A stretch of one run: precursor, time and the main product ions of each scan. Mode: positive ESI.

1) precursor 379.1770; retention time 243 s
mz:
363.174,339.175,279.031,321.164,361.192,337.198,211.064,333.171,297.039,340.178,337.156,319.177,361.205,335.170,364.173,343.185,365.182,309.163,345.166,281.029,269.138,362.206,265.054,210.107,333.155,338.197,320.188,360.177,250.138,327.165,319.144,346.149,363.209,319.195,361.159,335.188
rel. int.:
999,951,749,512,511,292,266,262,256,230,218,208,200,193,152,146,128,127,121,121,118,115,114,112,111,107,99,96,96,94,92,92,92,90,89,89

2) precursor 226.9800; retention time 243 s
mz:
167.067,185.075,193.017,211.030,189.049,190.031,212.085,165.022,210.022,186.022,188.000,185.138,212.030,131.052,196.079,168.068,186.088,190.046,182.029,145.105,188.040,149.006,143.085,211.145
rel. int.:
999,965,857,709,308,286,260,217,217,216,208,206,203,194,194,188,184,183,169,164,137,137,131,130

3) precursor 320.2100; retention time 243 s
mz:
301.179,239.036,279.081,283.113,281.094,241.075,303.077,302.258,279.119,281.133,305.174,281.109,265.058,157.103,304.196,133.101,282.077,303.251,303.093,235.082,227.170,264.058,241.046,280.114,301.211,304.225,282.105,281.075
rel. int.:
999,851,766,654,637,576,516,501,477,457,446,434,421,401,380,378,372,364,345,334,331,323,321,317,300,299,287,281

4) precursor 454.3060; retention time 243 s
mz:
437.210,354.228,144.048,241.076,314.192,435.196,409.220,411.151,280.160,240.124,413.268,439.144,417.185,215.087,336.218,355.231,280.145,421.208,391.194,375.213,373.153,255.137,413.180,185.078,242.171,373.198,283.105,415.134,197.078,438.180,440.145,411.198,309.066,417.152,419.169,407.163
rel. int.:
999,469,459,439,360,344,308,306,306,301,288,268,243,230,219,215,214,213,209,207,203,198,171,169,165,162,151,149,147,147,144,141,140,138,136,135

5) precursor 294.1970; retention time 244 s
mz:
211.063,240.049,253.102,255.083,195.062,183.986,237.069,212.065,213.070,254.098,253.059,257.095,276.198,256.085,275.084,239.114,265.090,235.095,255.113,279.122,241.057,278.092,161.103,167.067,237.097,145.097,237.161,234.075,213.042,71.053,280.071,253.075,276.123
rel. int.:
999,570,520,498,292,291,235,210,206,194,148,120,119,116,108,99,93,91,89,86,84,80,78,77,74,68,66,64,62,61,61,61,59

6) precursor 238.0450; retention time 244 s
mz:
197.075,215.086,198.080,179.064,236.037,183.990
rel. int.:
999,160,99,68,52,51

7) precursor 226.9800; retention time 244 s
mz:
167.065,212.088,171.114,212.077,193.020,211.110,140.957,185.075,188.016,211.035,185.093,198.101,190.021,139.025,56.944,180.016,183.087,99.969,170.106,190.036,190.076,168.063,165.028,168.945,167.030,214.104,166.095,201.128,199.109,183.117
rel. int.:
999,706,407,337,335,330,294,283,270,253,233,220,220,164,162,162,159,156,156,153,143,136,134,134,132,128,126,124,120,116

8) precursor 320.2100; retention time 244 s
mz:
320.207,279.085,281.097,301.217,303.200,302.251,301.183,303.235,302.218,283.110,147.117,304.242,239.046,302.102,303.118,239.082,279.102,302.175,305.129,246.109,279.123,303.156,243.172,134.106,237.072,305.148,304.225,222.147,304.123,306.071,280.077,187.147
rel. int.:
999,698,523,437,407,374,356,353,274,263,257,255,255,253,237,233,233,227,219,209,209,194,190,188,178,177,175,172,169,168,163,162

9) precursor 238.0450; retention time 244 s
mz:
197.076,215.087,236.040,198.079,195.930
rel. int.:
999,189,164,66,55

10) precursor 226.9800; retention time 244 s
mz:
167.067,212.086,185.074,105.069,159.081,187.111,203.083,183.121,199.146,190.036,185.133,211.148,212.116,157.103,211.108,188.037,135.103,149.005,121.061,166.091,174.007,142.908,189.016,188.117,209.072
rel. int.:
999,770,492,321,249,207,195,179,174,159,144,142,142,140,137,125,122,113,104,100,97,94,92,89,87

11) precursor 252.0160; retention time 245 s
mz:
236.038,237.045,212.085,197.075,215.087,191.040,213.074,208.044,195.059,179.068,238.048,234.019,185.073,211.145,219.037,167.069,195.119,238.104,173.052,223.146,171.024
rel. int.:
999,726,394,321,149,141,112,106,99,87,87,76,59,57,57,49,43,43,42,42,40

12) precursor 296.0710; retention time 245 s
mz:
279.151,257.102,213.068,195.060,253.102,239.087,254.104,281.189,183.989,240.050,254.089,279.078,237.070,265.035,279.108,173.129,133.003,255.127,259.096,195.117,236.067,237.090,280.146,193.086,237.109,196.058,256.266,215.057,195.100,201.042,255.070,146.021,256.107,253.115,255.086
rel. int.:
999,746,589,501,491,464,329,303,287,276,251,246,244,244,244,211,207,206,189,181,180,178,175,172,171,168,153,150,150,143,143,140,140,137,134

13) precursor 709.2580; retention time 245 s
mz:
421.110,403.103,422.115,649.178,404.112,329.083,404.095,329.095,263.158,464.164,177.053,167.032,523.169,502.051,414.111,423.115,691.248,422.499,470.021,364.140,400.157,653.357,602.995,529.129,662.290,245.068,348.185,145.036,667.231,484.521,480.177
rel. int.:
999,937,289,129,117,113,100,94,80,80,74,73,73,65,62,61,57,52,52,52,51,48,47,46,44,44,44,43,43,42,41

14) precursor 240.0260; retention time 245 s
mz:
197.133,197.924,198.079,171.118,183.933,199.022,211.149,196.076,197.076,195.075,199.050,225.127,169.099,183.086,225.137,173.094,197.098,225.073,183.070,223.151,180.086,177.026,142.902,155.078,181.107,213.163,216.118,182.110,223.055,199.133,202.041,195.115
rel. int.:
999,881,843,484,434,425,415,374,334,331,328,325,310,300,278,276,267,255,248,242,236,233,223,222,220,211,211,208,199,199,198,192

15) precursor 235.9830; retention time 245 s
mz:
197.077,215.085,195.060,198.078,195.931,197.129,177.051,153.057,179.068,195.117,181.081,199.014,176.955
rel. int.:
999,160,144,122,99,70,57,56,52,51,43,43,41

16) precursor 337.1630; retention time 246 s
mz:
297.086,295.114,295.143,295.055,253.102,321.165,309.149,296.049,320.176,319.236,319.083,323.144,294.244,301.219,322.147,320.140,297.123,279.115,159.116,203.148,179.065,305.083,305.135,323.182,295.088,237.109,279.152
rel. int.:
999,968,850,765,745,638,629,620,568,554,552,533,529,483,480,406,393,365,318,318,298,294,293,291,290,286,280

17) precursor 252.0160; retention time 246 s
mz:
236.037,215.088,211.054,213.041,197.079,237.109,237.046,213.064,179.055,213.075,185.076,195.062,212.148,164.060,197.206,237.096,196.084,197.068,116.056,212.999,211.105,195.117,213.106,227.120,212.070,211.091,107.087,236.064,122.991,235.089,199.109,211.016,167.074
rel. int.:
999,532,417,307,302,276,264,264,261,190,183,181,167,158,150,144,132,130,129,129,127,123,119,115,113,112,111,109,109,109,107,107,106

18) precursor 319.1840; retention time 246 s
mz:
301.181,302.181,281.096,279.082,283.170,283.205,279.113,301.214,241.104,303.116,279.027,191.111,303.158,302.219,220.951,305.166,123.116,277.079,304.191,277.101,199.151,257.186,281.139,247.169,282.140,175.112,133.100
rel. int.:
999,445,231,185,160,155,131,125,119,111,95,82,82,76,74,71,70,69,67,65,62,61,61,60,57,52,50

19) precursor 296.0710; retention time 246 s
mz:
257.096,120.083,259.081,255.080,254.093,258.098,213.068,255.116,257.191,239.085,253.159,231.076,250.123,278.130,222.137,255.174,267.154,209.132,279.158,195.061,118.070,227.048,277.043,251.081,282.137,278.147,236.052,279.115,280.154,280.131,253.100,257.037,185.038,187.107,195.117,239.070
rel. int.:
999,552,413,230,180,170,166,159,156,155,143,128,115,106,106,106,105,102,99,96,91,87,82,81,81,80,79,78,77,75,74,71,69,69,69,67

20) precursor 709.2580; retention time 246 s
mz:
403.093,403.112,383.157,421.116,345.124,571.130,221.043,329.067,648.273,542.066,367.140,471.098,351.173,694.264,455.073,550.645,449.142,455.165,605.142,608.274,401.160,548.103,640.128,266.082,364.176,422.117,537.137,421.096,572.787,354.213,200.039,177.062,617.361,620.153,496.022,454.211
rel. int.:
999,887,707,594,583,488,440,427,421,416,414,373,370,368,359,349,325,320,315,315,310,301,287,282,277,272,272,271,263,261,258,256,253,253,249,244

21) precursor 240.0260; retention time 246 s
mz:
197.927,196.108,199.090,199.050,183.125,199.065,201.065,213.165,199.132,225.162,199.015,185.132,143.089,222.079,195.061,198.075,217.101,216.088,173.040,183.060,184.128,194.060,183.107,197.939,119.090,169.099,215.150,93.081
rel. int.:
999,903,870,846,808,804,732,713,690,690,659,558,511,511,488,468,465,464,457,457,442,442,440,434,418,411,411,372

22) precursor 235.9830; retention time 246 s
mz:
197.076,215.085,195.928,207.102,197.928,181.051,195.060,136.080,177.053,199.054,183.968,197.034,179.088,93.071,183.113,137.929,156.060,180.090,210.136,198.075,96.045,194.944,154.982,218.123,200.907
rel. int.:
999,215,171,141,130,109,106,102,89,89,85,85,67,61,60,57,53,51,50,49,48,47,46,46,42

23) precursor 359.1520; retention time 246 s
mz:
321.117,257.094,319.113,343.141,311.105,297.135,319.143,317.171,341.121,359.151,321.085,345.167,341.195,215.090,300.161,283.118,342.132,267.104,343.183,315.148,325.158,340.213,293.093,286.102,320.069,203.081,320.129,301.093,314.192,345.131,275.195,202.098,231.085,322.115
rel. int.:
999,261,248,242,221,196,160,154,150,140,136,133,132,132,124,121,111,110,106,102,100,97,96,94,93,89,87,83,83,81,77,75,75,74

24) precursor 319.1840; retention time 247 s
mz:
319.189,301.179,279.089,279.117,281.096,304.190,301.217,302.183,279.068,194.114,239.090,280.095,277.098,303.211,303.112,281.058,280.115,282.107,280.077,175.045,181.032,241.078,241.056,287.148,304.230,237.073
rel. int.:
999,851,670,659,639,367,345,318,310,289,284,278,254,253,225,224,208,206,197,192,180,179,171,156,152,147

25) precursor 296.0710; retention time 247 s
mz:
257.095,120.079,255.080,239.087,257.047,213.102,258.100,279.125,145.874,237.165,213.063,241.104,215.957,277.101,222.137,254.105,210.091,213.026,251.184,253.161,267.147,122.989,234.107,107.089,253.070,159.121,227.048,257.117,278.153,239.136,259.073,207.100,211.151,239.070,280.136,173.131
rel. int.:
999,410,243,174,173,122,115,105,99,92,89,83,82,81,80,79,78,74,73,73,73,70,70,69,69,67,67,65,65,65,65,64,61,60,60,57

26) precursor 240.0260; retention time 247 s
mz:
199.046,197.133,201.039,119.090,203.062,197.921,195.117,153.051,215.053,131.092,145.098,198.074,199.084,167.064,183.115,203.109,202.049,223.090,224.024,197.098,225.065,214.124,173.092,214.062,215.146,171.122,129.957
rel. int.:
999,981,825,767,677,644,582,560,560,546,517,515,504,497,491,491,477,470,463,429,415,409,380,380,380,377,366

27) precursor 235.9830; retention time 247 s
mz:
197.074,195.932,223.027,195.115,197.933,220.065,222.019,206.023,178.031,191.075,177.024,195.063,220.008,145.099,215.087,198.078,205.017,176.962,210.138,205.035,194.109,193.092,192.104,194.957,188.061,232.039,195.051,150.967
rel. int.:
999,829,400,396,302,270,262,261,252,225,215,209,207,204,186,169,166,161,153,151,150,147,146,144,140,140,138,128

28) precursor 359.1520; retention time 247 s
mz:
321.115,343.163,319.118,320.074,319.149,317.176,322.119,228.172,345.167,321.074,341.031,239.085,317.136,303.061,320.092,345.128,318.087,341.122,313.143,278.102,343.195,303.045,257.094,303.104,274.061,318.141,283.110,321.159,341.168,269.097
rel. int.:
999,293,246,245,242,205,190,176,154,145,144,141,140,127,127,124,124,119,113,113,108,108,105,103,97,97,93,92,92,92

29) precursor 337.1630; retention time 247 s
mz:
297.091,295.116,195.076,247.079,293.093,299.105,298.106,296.028,297.071,279.098,297.127,299.061,296.099,307.097,321.127,321.165,233.084,322.152,273.094,318.184,319.192,321.189,319.243,247.069,309.111,273.143,297.153,308.105,269.096,309.072,295.144,319.225,305.159
rel. int.:
999,390,368,320,318,301,288,283,276,266,252,238,229,218,206,203,195,189,187,177,177,177,173,173,172,170,169,169,167,164,163,162,155

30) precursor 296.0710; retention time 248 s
mz:
257.098,239.084,255.080,279.114,256.262,237.162,255.118,281.146,238.166,237.103,281.094,120.079,255.139,280.105,263.092,267.063,257.045,103.057,281.126,173.087,236.982,237.130,235.042,193.073,258.096,245.043,218.144,256.079,177.165,278.239,251.178,254.062,222.129,133.101,281.053,250.002
rel. int.:
999,495,481,477,368,363,249,245,244,235,220,211,185,181,178,177,162,157,156,154,152,149,145,144,140,140,135,130,128,125,122,122,121,120,114,112

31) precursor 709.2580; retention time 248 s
mz:
525.285,463.115,375.234,293.133,415.124,254.057,479.111,317.163,531.128,493.422,170.031,264.069,693.383,353.095,601.309,597.995,492.166,559.182,374.170,384.118,245.999,383.155,107.048,393.132,535.039,320.052,524.094,321.073,634.223,645.167,366.175,198.080,337.255,452.684,675.433,177.057
rel. int.:
999,732,725,719,685,678,671,651,637,603,556,529,515,508,488,454,420,420,413,413,400,400,371,357,346,339,332,319,319,319,314,312,312,312,312,305

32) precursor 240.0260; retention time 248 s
mz:
198.057,216.065,170.063,215.058,183.931,91.056,199.057,197.925,138.130,183.116,229.039,196.066,185.135,179.032,161.124,199.023,160.084,142.048,201.051,198.078,155.085,203.034,225.126,168.061,197.139,188.071,182.064,228.087
rel. int.:
999,972,627,468,324,292,284,270,267,227,221,207,203,197,178,173,166,165,144,144,140,129,125,125,116,112,109,109

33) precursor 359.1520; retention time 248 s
mz:
321.115,245.069,340.138,317.166,326.082,341.148,359.150,313.150,246.076,319.104,345.161,341.125,279.093,343.152,322.123,327.093,173.087,222.101,229.048,317.124,135.030,194.118,277.126,279.117,343.185,319.084,312.125,197.035,339.184,326.098,257.080,277.094,312.251
rel. int.:
999,996,639,334,329,322,321,288,276,245,239,204,195,176,170,170,168,162,160,158,151,150,146,145,142,140,139,138,137,135,135,132,131

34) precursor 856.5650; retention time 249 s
mz:
629.328,441.214,217.096,120.080,459.220,554.296,442.220,207.113,372.192,630.330,611.310,572.304,573.305,555.304,240.136,235.109,173.126,86.098,197.126,284.207,460.226,143.121,601.331,556.304,612.318,201.122,377.232,527.300,431.225,225.126,398.239,373.189,121.083,218.100,443.224,372.175
rel. int.:
999,927,669,463,455,408,253,202,171,164,151,140,131,130,123,116,98,95,91,90,84,84,81,80,80,72,71,71,67,67,67,66,63,61,60,59

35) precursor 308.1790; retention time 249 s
mz:
269.096,290.211,267.083,294.152,291.195,227.085,251.086,227.038,291.212,290.172,193.049,261.184,270.110,290.192,261.198,268.099,243.174,289.179,149.060,225.073,267.113,291.154,291.175,182.100,250.977,265.074,228.040,268.122,293.083,205.074,149.026
rel. int.:
999,625,427,284,255,228,219,215,194,173,167,163,160,152,148,143,135,134,120,120,117,113,109,108,108,104,103,94,91,89,89

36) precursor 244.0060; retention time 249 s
mz:
216.060,229.042,170.060,198.054,215.059,188.908,201.129,220.148,93.070,188.026,175.094,228.123,206.914,228.107,143.089,203.030,216.074,219.135,229.120,176.021,201.035,202.112,186.909,152.998,199.070
rel. int.:
999,915,865,629,339,265,254,251,237,231,200,199,198,195,182,178,177,176,171,159,155,144,143,135,133

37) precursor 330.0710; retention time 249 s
mz:
284.165,315.087,291.118,251.088,313.180,305.084,306.090,315.193,233.073,312.122,255.171,297.184,299.093,316.087,315.157,215.016,246.029,251.041,190.010,171.116,273.107,314.064,250.121,285.169,224.170,199.114,313.100,297.079,248.104
rel. int.:
999,906,771,393,393,378,352,317,311,302,297,268,263,263,261,254,247,230,230,228,228,226,226,224,222,221,216,207,192

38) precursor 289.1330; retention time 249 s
mz:
274.217,272.145,133.025,251.085,159.082,273.177,254.089,222.957,188.907,161.101,204.948,254.133,189.913,206.927,255.173,117.069,276.066,249.073,246.224,206.912,271.165,248.067,273.199,160.963,272.204,250.956,270.118,260.091,187.013,251.049,251.035,204.958,225.157
rel. int.:
999,231,173,170,150,147,116,114,103,98,97,90,89,86,85,82,78,77,76,72,63,58,56,55,54,54,53,52,51,49,46,45,43

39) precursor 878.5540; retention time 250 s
mz:
199.072,558.175,737.265,446.081,568.219,127.040,568.448,429.185,840.255,515.120,694.196,693.210,862.343,109.031,540.073,743.325,431.113,548.205,631.026,280.151,399.161,380.012,428.112,493.524,177.057,295.145,325.101,489.186,823.517,323.084,615.167,533.119,500.202,617.120,768.481,332.187
rel. int.:
999,999,975,880,833,821,737,678,676,666,654,630,618,595,595,559,523,523,511,500,500,488,488,488,478,476,476,476,476,464,457,452,440,440,440,428

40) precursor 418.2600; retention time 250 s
mz:
418.259,363.102,403.171,401.153,401.189,301.110,381.124,331.151,379.141,379.179,335.178,368.160,333.148,400.273,359.110,335.040,391.174,291.189,359.141,321.047,383.172,297.173,147.112,365.170,319.099,377.174,381.191,377.129,245.045,377.191,123.056,331.055,345.179
rel. int.:
999,980,645,467,444,439,410,389,372,372,320,304,286,285,271,263,256,253,241,233,228,226,221,221,216,216,209,208,207,206,203,201,196

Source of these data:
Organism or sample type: Lecanicillium psalliotae
Acquired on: Xevo TQ MS
Study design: Pure cultures of the hyperparasitic fungus Lecanicillium psalliotae were grown on different solid substrates (oats, brown rice, white rice, coffee) to compare their metabolite profiles. Runs include blanks and a pooled QC.
Medium: white rice
Strain: H35
Dataset: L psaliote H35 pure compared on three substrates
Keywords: Hyperparasite fungi
